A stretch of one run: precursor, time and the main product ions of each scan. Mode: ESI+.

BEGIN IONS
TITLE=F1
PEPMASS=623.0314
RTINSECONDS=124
623.033 100
540.007 78
477.990 40
558.016 31
393.970 26
475.994 26
455.987 25
415.974 18
413.978 17
331.954 16
541.009 11
289.943 11
291.939 10
269.936 10
351.961 8
353.954 8
457.985 8
290.926 8
395.967 7
248.981 7
END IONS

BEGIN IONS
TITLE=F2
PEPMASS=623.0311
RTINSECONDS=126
623.033 100
540.006 89
477.989 40
393.971 29
558.016 29
475.993 26
455.988 24
331.954 21
413.977 20
415.973 14
351.960 14
125.991 10
457.983 9
289.944 8
291.939 8
290.927 8
353.956 8
541.009 8
269.937 7
END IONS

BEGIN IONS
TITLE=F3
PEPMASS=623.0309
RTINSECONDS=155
623.032 100
540.006 77
477.989 39
393.970 34
558.015 31
475.993 28
455.988 26
331.953 22
415.972 21
413.978 19
351.960 13
289.944 10
541.010 9
269.937 8
125.991 8
457.983 7
395.969 7
291.941 7
329.958 6
274.931 6
267.940 5
416.957 5
END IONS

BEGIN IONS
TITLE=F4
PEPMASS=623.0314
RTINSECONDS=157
623.032 100
540.007 74
477.990 38
393.971 30
558.017 29
475.994 25
455.988 25
331.954 18
415.973 18
413.977 17
351.960 11
289.942 10
269.938 8
541.009 8
353.956 8
290.927 7
457.985 6
125.991 6
311.948 6
329.958 6
373.965 6
333.951 5
END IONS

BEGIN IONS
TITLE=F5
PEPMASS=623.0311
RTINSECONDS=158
623.032 100
540.007 78
477.990 37
558.017 34
475.994 27
393.970 26
455.987 21
415.972 16
331.954 16
413.977 15
351.961 12
289.943 12
541.008 10
125.991 8
269.937 8
329.958 7
291.938 7
290.927 6
395.965 6
353.958 6
333.949 6
457.984 5
END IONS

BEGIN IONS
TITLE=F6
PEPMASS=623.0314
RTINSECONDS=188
623.033 100
540.006 74
477.989 34
393.971 31
475.993 23
455.988 22
558.018 22
413.977 18
331.953 16
415.972 13
351.960 11
289.944 8
541.009 8
329.958 8
269.937 7
457.982 7
352.943 5
353.955 5
125.991 5
287.948 5
333.949 5
373.965 5
END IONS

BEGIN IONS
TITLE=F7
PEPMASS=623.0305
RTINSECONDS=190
623.032 100
540.006 82
477.990 37
393.971 31
558.017 25
475.995 23
413.977 21
455.988 19
415.972 18
331.954 15
351.961 15
541.008 10
289.944 8
269.937 7
125.992 7
290.928 7
333.949 7
373.964 7
457.984 6
353.956 6
349.963 6
291.939 5
END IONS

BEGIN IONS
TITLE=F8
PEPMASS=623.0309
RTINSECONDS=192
623.032 100
540.006 71
477.990 37
558.017 30
455.987 27
393.971 27
475.994 26
413.977 18
331.953 18
415.973 14
351.961 13
457.982 11
269.938 9
541.008 8
289.944 7
125.991 7
353.956 7
291.939 6
311.947 6
287.947 6
290.927 5
373.966 5
END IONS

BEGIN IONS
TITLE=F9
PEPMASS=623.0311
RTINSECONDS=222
623.032 100
540.006 81
477.990 46
393.971 37
475.993 29
558.017 28
331.953 26
455.987 23
413.976 18
415.974 16
351.960 14
289.943 13
269.936 11
541.009 9
290.927 8
311.947 7
457.982 7
353.955 6
287.948 6
291.940 6
END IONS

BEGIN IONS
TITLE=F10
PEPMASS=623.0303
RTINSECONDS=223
623.032 100
540.006 73
477.989 32
393.970 29
558.018 26
455.989 21
475.994 21
413.976 19
331.953 16
415.973 14
289.942 12
351.960 11
269.936 8
125.991 8
541.011 7
457.984 7
291.939 7
311.946 6
329.957 6
373.964 6
352.945 5
353.955 5
END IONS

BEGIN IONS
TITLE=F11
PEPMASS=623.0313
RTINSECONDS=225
623.033 100
540.007 89
477.990 38
393.971 31
558.018 30
475.995 27
455.989 24
331.954 21
413.978 20
415.973 17
351.960 13
541.009 12
289.943 8
290.927 8
125.992 8
457.984 7
353.956 7
291.939 7
269.938 6
373.965 6
333.950 6
352.944 5
END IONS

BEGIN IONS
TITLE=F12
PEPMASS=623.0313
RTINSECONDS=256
623.032 100
540.006 75
477.990 31
558.017 29
475.994 26
393.970 26
455.988 18
415.973 15
331.953 14
413.978 13
541.011 11
457.984 10
351.960 9
289.943 9
269.937 8
395.966 7
353.956 6
125.992 6
END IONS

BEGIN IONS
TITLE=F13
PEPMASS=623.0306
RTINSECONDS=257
623.033 100
540.007 92
477.991 40
393.971 34
475.993 32
558.017 32
455.988 27
331.954 22
413.977 21
415.972 21
351.960 12
125.991 11
289.943 10
457.981 10
541.010 10
269.937 9
290.928 8
391.974 7
333.949 6
END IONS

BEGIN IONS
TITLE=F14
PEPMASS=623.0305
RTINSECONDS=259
623.032 100
540.007 91
477.989 43
393.971 38
475.994 32
558.018 30
455.988 29
331.954 23
413.978 21
415.973 16
351.960 15
541.010 11
289.943 11
269.937 10
290.927 9
457.983 9
125.991 8
353.956 7
291.940 7
333.948 7
395.968 6
309.953 6
END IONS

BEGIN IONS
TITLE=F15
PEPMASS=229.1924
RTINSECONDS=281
229.193 100
222.185 7
96.080 4
END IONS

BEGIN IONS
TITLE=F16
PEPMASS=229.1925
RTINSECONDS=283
229.193 100
222.186 4
96.081 2
221.194 2
END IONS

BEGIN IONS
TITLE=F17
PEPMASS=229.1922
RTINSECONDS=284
229.193 100
96.081 4
222.185 4
208.187 2
136.112 1
93.070 1
95.085 1
END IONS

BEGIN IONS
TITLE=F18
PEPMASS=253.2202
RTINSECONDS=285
236.201 100
237.208 30
96.081 7
244.216 6
END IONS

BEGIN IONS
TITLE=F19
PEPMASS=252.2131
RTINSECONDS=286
236.201 100
237.207 17
96.081 6
252.214 5
END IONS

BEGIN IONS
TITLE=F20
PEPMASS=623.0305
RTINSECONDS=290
623.033 100
540.007 78
477.990 41
558.019 33
393.970 30
455.988 28
475.994 27
331.953 20
413.977 19
415.971 19
351.960 12
289.942 10
269.936 10
457.983 10
125.991 9
541.009 9
373.965 7
END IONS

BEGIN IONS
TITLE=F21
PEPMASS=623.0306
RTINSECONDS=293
623.032 100
540.006 75
477.990 30
393.971 27
558.017 25
475.994 23
455.988 20
331.953 17
413.976 16
415.974 13
351.960 13
289.942 11
125.991 8
541.007 8
457.983 8
373.964 7
269.937 6
END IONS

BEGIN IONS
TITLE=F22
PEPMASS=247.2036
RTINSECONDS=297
236.200 100
245.205 36
229.193 22
238.198 11
96.080 7
231.190 7
237.204 7
247.205 5
245.128 5
END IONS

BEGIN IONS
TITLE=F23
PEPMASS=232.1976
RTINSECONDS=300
223.193 100
230.199 56
232.198 39
222.185 39
96.080 18
208.188 15
224.198 9
END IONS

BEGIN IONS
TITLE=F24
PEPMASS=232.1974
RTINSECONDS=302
223.193 100
232.198 55
230.199 50
222.185 38
96.081 19
208.188 15
224.198 11
END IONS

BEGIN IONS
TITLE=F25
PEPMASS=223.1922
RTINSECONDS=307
223.193 100
215.195 18
96.081 12
136.111 7
END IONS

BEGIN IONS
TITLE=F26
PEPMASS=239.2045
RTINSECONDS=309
237.204 100
236.201 17
230.200 6
96.081 5
END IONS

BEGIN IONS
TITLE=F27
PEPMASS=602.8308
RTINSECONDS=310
602.833 100
331.169 21
143.117 19
517.781 18
86.096 18
120.065 14
345.167 12
171.112 11
493.203 11
72.081 11
518.281 10
331.671 8
70.065 7
543.304 7
110.071 7
401.709 6
197.128 6
233.149 6
END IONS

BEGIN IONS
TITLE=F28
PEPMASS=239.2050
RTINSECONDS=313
237.205 100
236.201 15
231.191 11
230.201 9
96.081 8
222.185 7
229.193 7
239.205 5
208.188 4
END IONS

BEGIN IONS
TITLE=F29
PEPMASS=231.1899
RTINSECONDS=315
231.190 100
223.193 69
229.193 48
222.185 43
208.187 16
96.081 12
206.190 4
224.198 4
210.185 4
194.172 3
81.070 3
END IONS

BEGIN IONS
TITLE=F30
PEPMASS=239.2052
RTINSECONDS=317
237.204 100
223.192 86
231.190 25
236.201 17
229.193 15
222.185 14
96.081 12
239.205 12
208.187 8
230.200 8
224.198 6
END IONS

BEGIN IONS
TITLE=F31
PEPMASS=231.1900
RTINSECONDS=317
223.193 100
231.191 90
229.193 83
222.185 44
96.081 16
208.188 10
224.198 10
206.190 5
110.097 4
210.186 4
170.118 4
END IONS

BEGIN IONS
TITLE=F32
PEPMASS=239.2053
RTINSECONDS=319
223.192 100
237.204 93
231.191 21
239.205 16
236.201 15
229.193 15
222.185 15
96.081 13
230.201 11
224.197 9
208.187 8
215.195 5
110.096 4
206.191 4
END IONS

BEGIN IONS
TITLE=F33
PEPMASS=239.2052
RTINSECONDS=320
223.193 100
237.204 65
239.205 16
96.081 15
222.185 14
230.200 13
236.201 11
229.193 11
231.191 8
224.198 8
206.190 4
208.188 4
110.097 4
END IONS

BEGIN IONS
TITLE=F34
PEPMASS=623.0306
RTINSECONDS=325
623.033 100
540.006 86
477.990 43
393.971 33
558.017 32
475.994 27
455.988 21
413.977 20
331.954 16
415.973 14
457.981 12
351.960 11
289.943 10
541.009 10
269.937 10
125.991 10
333.950 8
291.939 8
329.958 7
END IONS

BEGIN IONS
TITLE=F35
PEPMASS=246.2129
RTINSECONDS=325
237.208 100
246.213 49
230.200 47
231.190 33
236.200 30
229.193 22
96.081 16
208.188 16
222.185 11
244.200 10
238.201 10
224.201 5
110.096 4
206.191 4
END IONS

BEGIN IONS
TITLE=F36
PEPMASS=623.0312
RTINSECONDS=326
623.032 100
540.006 82
477.990 32
393.970 29
558.018 25
475.993 24
455.988 22
413.977 17
415.973 15
541.007 14
351.961 13
331.953 13
289.943 10
END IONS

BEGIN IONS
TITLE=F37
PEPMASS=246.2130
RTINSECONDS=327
237.208 100
246.213 49
236.201 33
230.201 32
229.193 18
96.081 14
238.200 14
231.191 12
244.200 10
208.188 7
222.186 5
224.201 5
220.206 5
END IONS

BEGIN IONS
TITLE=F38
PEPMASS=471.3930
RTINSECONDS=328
471.394 100
86.096 11
236.201 10
234.185 8
116.071 4
248.201 4
END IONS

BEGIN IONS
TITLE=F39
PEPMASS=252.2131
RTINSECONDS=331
236.200 100
252.214 15
245.206 14
237.205 8
96.080 6
243.209 5
222.203 4
END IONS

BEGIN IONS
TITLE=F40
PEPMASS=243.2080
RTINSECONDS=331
236.201 100
243.208 59
222.203 38
237.208 26
96.081 13
208.188 10
229.193 6
230.201 5
110.096 5
81.070 4
END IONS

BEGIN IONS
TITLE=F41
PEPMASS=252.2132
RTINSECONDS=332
236.201 100
252.213 14
245.206 10
237.204 8
96.081 7
END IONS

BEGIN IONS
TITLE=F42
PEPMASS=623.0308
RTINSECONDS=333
623.033 100
540.005 79
477.990 32
393.971 29
558.016 27
455.988 23
475.994 22
415.973 16
413.977 15
331.953 15
289.942 11
541.008 11
351.960 10
269.936 10
125.992 9
457.984 7
291.938 7
329.958 7
353.956 6
186.963 6
373.966 6
END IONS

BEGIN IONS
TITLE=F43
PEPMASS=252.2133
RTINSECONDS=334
236.201 100
252.214 21
237.207 12
245.206 11
96.080 10
243.208 5
END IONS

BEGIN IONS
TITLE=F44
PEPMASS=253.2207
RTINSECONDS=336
237.208 100
236.201 24
238.200 12
243.209 11
253.221 10
96.081 8
END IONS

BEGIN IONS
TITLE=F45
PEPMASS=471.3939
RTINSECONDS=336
471.395 100
86.096 9
236.200 8
120.081 6
234.185 5
248.201 4
342.202 4
END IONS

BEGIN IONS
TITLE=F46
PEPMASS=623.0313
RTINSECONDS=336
623.033 100
540.007 81
477.990 41
558.017 32
393.970 30
475.995 28
455.988 25
415.973 19
413.979 18
331.954 18
351.962 10
541.008 10
169.133 9
457.984 8
125.992 8
290.927 8
269.937 8
353.955 8
289.943 8
329.958 7
333.950 7
197.130 7
END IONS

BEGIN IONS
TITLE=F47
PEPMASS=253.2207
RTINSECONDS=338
237.208 100
236.201 13
238.201 10
243.209 9
253.221 8
96.081 7
END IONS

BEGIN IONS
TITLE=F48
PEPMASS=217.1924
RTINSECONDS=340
217.193 100
96.081 4
END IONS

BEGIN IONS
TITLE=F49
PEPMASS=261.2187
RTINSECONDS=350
245.206 100
261.219 21
222.204 21
244.216 16
236.201 11
96.081 9
208.188 7
246.210 7
243.208 6
220.205 5
END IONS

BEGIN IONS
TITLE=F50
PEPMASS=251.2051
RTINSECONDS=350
244.216 100
237.208 32
251.206 24
243.208 21
245.206 12
96.080 11
238.198 10
236.200 8
110.096 5
END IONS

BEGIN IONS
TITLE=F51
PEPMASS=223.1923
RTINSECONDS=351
223.193 100
96.081 7
216.203 6
110.096 3
END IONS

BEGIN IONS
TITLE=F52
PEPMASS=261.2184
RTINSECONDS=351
245.206 100
261.219 19
222.204 17
244.215 15
236.200 12
96.081 7
246.210 6
208.206 6
208.188 5
243.209 4
END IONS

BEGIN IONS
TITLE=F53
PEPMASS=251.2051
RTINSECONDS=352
244.216 100
237.208 23
243.209 21
251.206 18
245.206 16
96.080 11
236.201 9
238.199 5
END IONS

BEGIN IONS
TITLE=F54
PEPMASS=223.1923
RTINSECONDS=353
223.193 100
96.081 8
216.202 5
110.096 3
210.186 2
206.190 2
208.205 2
END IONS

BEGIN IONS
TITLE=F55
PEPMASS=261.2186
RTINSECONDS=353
245.206 100
244.217 29
261.219 22
222.203 18
236.201 15
208.188 8
96.081 8
246.210 8
252.215 7
243.208 5
END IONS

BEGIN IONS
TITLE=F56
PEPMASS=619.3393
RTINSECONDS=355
473.410 100
540.006 47
474.414 36
477.989 22
558.016 18
619.342 17
393.969 15
475.994 14
455.988 12
413.976 11
331.954 10
415.973 10
475.417 8
351.961 6
289.943 5
353.958 4
457.983 4
END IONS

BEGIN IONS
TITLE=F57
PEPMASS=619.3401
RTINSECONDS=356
473.410 100
540.007 43
474.413 34
477.988 18
619.341 16
558.017 15
393.971 14
475.995 13
455.987 12
413.976 10
415.973 8
331.954 7
351.961 6
475.416 6
269.937 5
289.942 5
457.983 4
END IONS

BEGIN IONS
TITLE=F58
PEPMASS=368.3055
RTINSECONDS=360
182.190 100
368.306 23
183.193 12
180.174 4
END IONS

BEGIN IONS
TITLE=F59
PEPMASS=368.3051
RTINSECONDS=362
182.190 100
368.306 22
183.194 16
END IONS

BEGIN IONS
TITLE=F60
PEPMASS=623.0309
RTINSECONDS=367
623.033 100
540.007 97
474.414 60
477.990 36
473.411 35
393.970 33
558.017 31
475.993 26
455.988 22
413.977 21
331.954 21
415.973 18
289.943 13
541.010 12
475.418 12
351.959 11
620.344 9
269.937 8
291.940 7
395.967 7
353.957 7
621.349 6
END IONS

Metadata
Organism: Xestospongia (sponge)
Method: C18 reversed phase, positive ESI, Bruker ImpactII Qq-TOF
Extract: dichloromethane-methanol (1:1)
Material: frozen sponge tissue
Setting: Solomon Islands
Project: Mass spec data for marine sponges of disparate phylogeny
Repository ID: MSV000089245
